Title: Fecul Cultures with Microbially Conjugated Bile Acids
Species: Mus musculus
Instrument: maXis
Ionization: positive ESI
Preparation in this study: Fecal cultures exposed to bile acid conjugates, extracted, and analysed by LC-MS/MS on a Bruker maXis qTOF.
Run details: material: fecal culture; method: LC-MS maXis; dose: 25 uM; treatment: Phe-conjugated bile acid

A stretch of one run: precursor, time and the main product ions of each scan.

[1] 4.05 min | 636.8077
strong (>30%): 229.1534
medium (5-30%): 183.1496 185.0924 187.0684 212.1008 230.1618 440.2469 441.2531 500.2134 534.2188
weak (<5%): 159.0791 325.1877 419.1868 535.2686

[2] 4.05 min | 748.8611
strong (>30%): 263.1363 277.0811
medium (5-30%): 196.0592 264.1434 392.1823 521.2072 748.8617
weak (<5%): 166.0840 185.0911 213.1257 217.1266 259.0728 588.2996 714.4008

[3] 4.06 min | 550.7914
strong (>30%): 230.1093
medium (5-30%): 116.0656 133.0604 136.0746 183.1465 212.1048 213.0844 217.1209 235.1410 245.1257 252.1330 263.1316 337.2241 365.2167

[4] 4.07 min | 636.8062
strong (>30%): 229.1514 440.2432
medium (5-30%): 86.0941 166.0527 212.0977 230.1554 263.1329 343.1852 344.1945 441.2436 491.1949
weak (<5%): 309.1518 500.1917 534.2053

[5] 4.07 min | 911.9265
strong (>30%): 229.1528 440.2499 737.3016
medium (5-30%): 212.1026 230.1545 287.1328 441.2462 450.1962 451.1972 551.2376 719.2907 720.2833 738.3014 755.3946

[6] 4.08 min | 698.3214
strong (>30%): 229.1505
medium (5-30%): 183.1362 189.0798 199.1018 203.1004 215.1356 217.0754 230.1542 288.1169 415.2137 440.2356 441.2581 444.1742 698.3197

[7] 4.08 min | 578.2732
strong (>30%): 279.1335
medium (5-30%): 136.0759 166.0823 185.1632 229.1525 244.1167 263.1332 280.1372 357.1582 442.1902 505.2225
weak (<5%): 400.1661 505.1913 539.2396

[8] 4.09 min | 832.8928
strong (>30%): 229.1518 440.2455
medium (5-30%): 212.0988 230.1559 343.1897 441.2524 442.2492 553.3258 579.2271 580.2397 755.3845
weak (<5%): 292.1275 358.1880 562.2271

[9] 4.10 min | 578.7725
strong (>30%): 185.1612 279.1324
medium (5-30%): 86.0968 136.0735 186.1654 201.1166 213.1589 229.1483 230.1531 247.1020 263.1371 280.1353 357.1516 358.1371

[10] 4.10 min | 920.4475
strong (>30%): 229.1520 230.1558 440.2496 441.2457 640.3618 737.2966 738.3017 918.4670
medium (5-30%): 269.1247 287.1269 450.1820 551.2455 641.3677 719.2973

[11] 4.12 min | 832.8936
strong (>30%): 229.1526 440.2484
medium (5-30%): 212.1009 230.1571 343.1964 358.1968 423.2279 441.2516 534.2527 579.2359 580.2477 755.4015
weak (<5%): 562.2214 832.8992

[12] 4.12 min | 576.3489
strong (>30%): 185.1659 213.1603 229.1543
medium (5-30%): 120.0824 186.1733 187.1013 230.1599 270.1808 279.1246 455.2354 488.1785 576.3542
weak (<5%): 202.0880 479.2801

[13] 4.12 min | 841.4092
strong (>30%): 229.1547 440.2520 441.2561
medium (5-30%): 212.0975 230.1610 244.1275 341.1700 562.2163 579.2428 580.2334 832.9109
weak (<5%): 264.1414 551.2510 580.2693

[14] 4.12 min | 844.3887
strong (>30%): 229.1533 440.2491 441.2490
medium (5-30%): 212.1010 230.1571 292.1248 343.1928 442.2606 553.3304 562.2160 579.2379 580.2344 833.3843 844.3878

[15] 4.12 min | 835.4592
strong (>30%): 229.1534 440.2498
medium (5-30%): 212.1019 230.1588 343.2004 358.1981 441.2552 579.2439 580.2362 755.3958
weak (<5%): 423.2227 553.3306 647.3033 832.3985

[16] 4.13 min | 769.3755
strong (>30%): 229.1521 440.2488
medium (5-30%): 197.1230 212.1037 230.1508 245.1314 263.1334 265.1186 292.1344 323.1790 392.2011 466.2269 527.2844 558.2689

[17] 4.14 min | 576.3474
strong (>30%): 185.1644 229.1530
medium (5-30%): 186.1664 213.1583 230.1557 270.1792 279.1349
weak (<5%): 86.0951 187.1051 280.1392 410.2480 576.3477

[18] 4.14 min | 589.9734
strong (>30%): 173.1264 201.1205 244.1264 263.1393 300.1898
medium (5-30%): 120.0786 136.0723 147.0740 166.0840 217.1334 227.1029 245.1301 261.1215 463.2564

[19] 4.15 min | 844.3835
strong (>30%): 229.1527 440.2471
medium (5-30%): 212.1013 212.1482 230.1557 292.1208 293.1280 341.1836 441.2587 562.2283 579.2404
weak (<5%): 209.0917 233.1301 462.2416

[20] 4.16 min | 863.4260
strong (>30%): 230.1131 863.4223
medium (5-30%): 98.0601 199.1798 200.1047 231.0975 233.1445 318.2020 323.1774 428.2226 491.2711 549.2742 788.3781 789.3996

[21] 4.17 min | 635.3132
strong (>30%): 279.1326
medium (5-30%): 136.0766 229.1544 263.1288 280.1360
weak (<5%): 120.0788 233.1305 243.1042 600.2815

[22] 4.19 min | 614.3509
strong (>30%): 155.0813 215.1392 272.1606
medium (5-30%): 216.1402 227.1733 263.1358 273.1552 292.1264 385.2422 386.2448 421.1687 423.2946 518.3074 581.3586

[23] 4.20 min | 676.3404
strong (>30%): 263.1375
medium (5-30%): 120.0793 187.1077 201.1074 206.1231 213.1225 215.1355 217.1260 229.1564 264.1437 371.1883 376.1727 509.2899 676.3418

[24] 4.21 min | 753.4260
strong (>30%): 229.1516 258.1060 437.2026 624.8771 753.4265
medium (5-30%): 230.1124 230.1544 310.2092 454.2246 550.2860 567.3125 625.3734 744.4227 744.9254

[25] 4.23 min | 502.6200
strong (>30%): 169.1324 229.1512 230.1567 258.1082
medium (5-30%): 167.0773 195.0788 197.1280 212.0990 213.0856 230.1124 231.1189 240.0921 310.2129 355.1627

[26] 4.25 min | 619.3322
strong (>30%): 219.1486 247.1416 318.1765
medium (5-30%): 120.0773 169.0968 185.1624 217.1367 220.1490 229.1508 230.1191 248.1505 319.1834 326.1683 461.2362

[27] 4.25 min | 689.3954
strong (>30%): 229.1527
medium (5-30%): 199.1041 209.0909 227.1004 230.1558 280.1645 308.1599 326.1680 393.2481 421.2416 439.2474 478.2641 689.4030
weak (<5%): 496.2725

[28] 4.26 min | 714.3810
strong (>30%): 175.1087 322.1424 583.3248 647.3063
medium (5-30%): 171.1470 199.1478 229.1488 230.1147 247.1135 342.1873 421.2070 584.3174 648.3140 653.4034

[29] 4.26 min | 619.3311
strong (>30%): 219.1479 247.1434 318.1802
medium (5-30%): 120.0807 169.0956 204.1313 217.1345 220.1498 229.1562 245.1237 248.1464 263.1403 319.1887 450.2846

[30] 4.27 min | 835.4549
strong (>30%): 229.1532 230.1550 292.1262 421.1704 835.4608
medium (5-30%): 422.1801 440.2497 491.1694 562.2203 591.2666 617.3015 704.3735 730.3764 731.3674
